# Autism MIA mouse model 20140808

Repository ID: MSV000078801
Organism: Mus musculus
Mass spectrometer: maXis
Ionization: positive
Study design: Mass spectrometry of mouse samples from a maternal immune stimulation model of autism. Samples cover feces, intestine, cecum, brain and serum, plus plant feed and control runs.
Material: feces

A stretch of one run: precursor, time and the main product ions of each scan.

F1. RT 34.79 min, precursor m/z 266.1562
Very strong [above 70% of base peak]: 160.012, 163.111, 179.034, 186.132, 200.922, 213.126, 228.981, 231.856, 248.139, 252.120
Strong [30-70%]: 145.011, 236.052, 242.873, 249.230

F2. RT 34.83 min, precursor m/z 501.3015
Very strong [above 70% of base peak]: 499.377
Strong [30-70%]: 77.084, 126.942, 150.134, 161.973, 177.157, 194.996, 199.148, 259.165, 291.189, 337.390, 363.278, 363.991, 379.186, 390.751, 413.291, 415.322, 443.248, 457.331, 463.269, 467.306, 478.309, 483.301, 488.333, 489.357, 498.331, 498.373, 499.597

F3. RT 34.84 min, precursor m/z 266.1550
Very strong [above 70% of base peak]: 109.103, 149.129, 152.968, 188.997, 207.131, 245.116
Strong [30-70%]: 137.161, 167.007, 167.845, 168.013, 177.094, 201.975, 203.138, 228.137, 244.867, 263.137
Medium [10-30%]: 264.125, 264.163

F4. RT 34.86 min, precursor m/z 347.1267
Very strong [above 70% of base peak]: 347.123
Strong [30-70%]: 121.022, 155.108, 155.864, 179.137, 185.111, 187.088, 255.169, 280.146, 296.931, 311.247, 321.197, 326.676, 327.180, 328.728, 345.251
Medium [10-30%]: 109.099, 167.001, 174.986, 187.126, 205.115, 236.211, 251.161, 261.227, 279.227, 307.170, 312.181, 327.950

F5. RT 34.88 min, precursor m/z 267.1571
Very strong [above 70% of base peak]: 126.994, 129.989, 135.114, 180.009, 192.962, 210.181, 212.137, 216.129, 257.139
Strong [30-70%]: 88.943, 97.031, 179.201, 211.105, 221.098, 221.151, 252.025, 265.137, 265.176, 265.221
Medium [10-30%]: 169.840, 225.063
Weak [below 10%]: 57.010

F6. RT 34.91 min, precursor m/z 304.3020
Very strong [above 70% of base peak]: 263.178, 304.300
Strong [30-70%]: 91.057, 134.010, 139.013, 161.136, 200.125, 212.233, 226.144, 227.179, 242.158, 252.932, 256.215, 257.123, 267.122, 270.178, 280.196, 280.699, 283.180, 292.698
Medium [10-30%]: 201.170, 229.120, 243.137, 254.173, 261.250, 289.193, 293.692, 299.128

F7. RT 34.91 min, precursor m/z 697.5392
Very strong [above 70% of base peak]: 184.076, 697.542
Strong [30-70%]: 137.061, 153.084, 161.093, 191.110, 203.056, 207.059, 230.153, 230.932, 241.187, 250.185, 251.199, 254.059, 254.135, 320.225, 323.265, 368.164, 460.295, 463.680, 502.289, 627.311, 628.352, 649.263, 694.570, 695.427, 695.489, 695.884

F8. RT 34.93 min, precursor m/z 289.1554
Very strong [above 70% of base peak]: 233.086
Strong [30-70%]: 133.102, 136.013, 144.031, 149.897, 151.098, 161.123, 166.075, 177.029, 206.150, 210.080, 220.938, 226.153, 234.090, 240.919, 258.167, 262.144, 266.145, 273.257, 277.209
Medium [10-30%]: 103.056, 114.004, 211.058, 227.143, 231.280

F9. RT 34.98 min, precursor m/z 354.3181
Very strong [above 70% of base peak]: 184.076, 313.289, 331.309
Strong [30-70%]: 161.131, 271.138, 332.296, 352.259, 352.789, 354.322
Medium [10-30%]: 67.999, 119.088, 125.005, 131.080, 143.083, 157.992, 177.968, 185.070, 191.116, 201.924, 211.113, 235.200, 239.102, 261.218, 278.950, 279.240, 314.321, 335.730, 351.225

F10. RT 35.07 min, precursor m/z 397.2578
Very strong [above 70% of base peak]: 397.258
Strong [30-70%]: 78.970, 167.104, 184.089, 187.120, 283.076, 395.279
Medium [10-30%]: 91.058, 109.064, 135.041, 135.115, 205.184, 222.146, 227.051, 229.150, 279.245, 287.088, 291.108, 333.250, 341.198, 351.926, 354.726, 358.661, 376.753, 379.323, 383.323, 395.329, 395.367

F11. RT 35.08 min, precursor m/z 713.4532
Very strong [above 70% of base peak]: 131.089, 262.254, 271.977, 306.286, 417.227, 470.776, 552.890, 632.316, 698.551, 702.361, 711.538
Strong [30-70%]: 144.934, 186.077, 229.072, 265.263, 269.210, 329.186, 329.284, 379.168, 402.748, 440.271, 503.311, 516.471, 570.400, 675.903, 683.420, 694.165, 711.479

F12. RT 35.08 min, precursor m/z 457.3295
Very strong [above 70% of base peak]: 455.311
Strong [30-70%]: 135.120, 140.959, 149.142, 166.091, 173.126, 182.176, 187.153, 189.139, 199.151, 201.134, 203.141, 205.155, 207.077, 209.148, 211.151, 219.210, 233.165, 256.225, 302.290, 339.276, 403.762, 409.302, 417.245, 424.305, 439.412, 441.340, 455.270
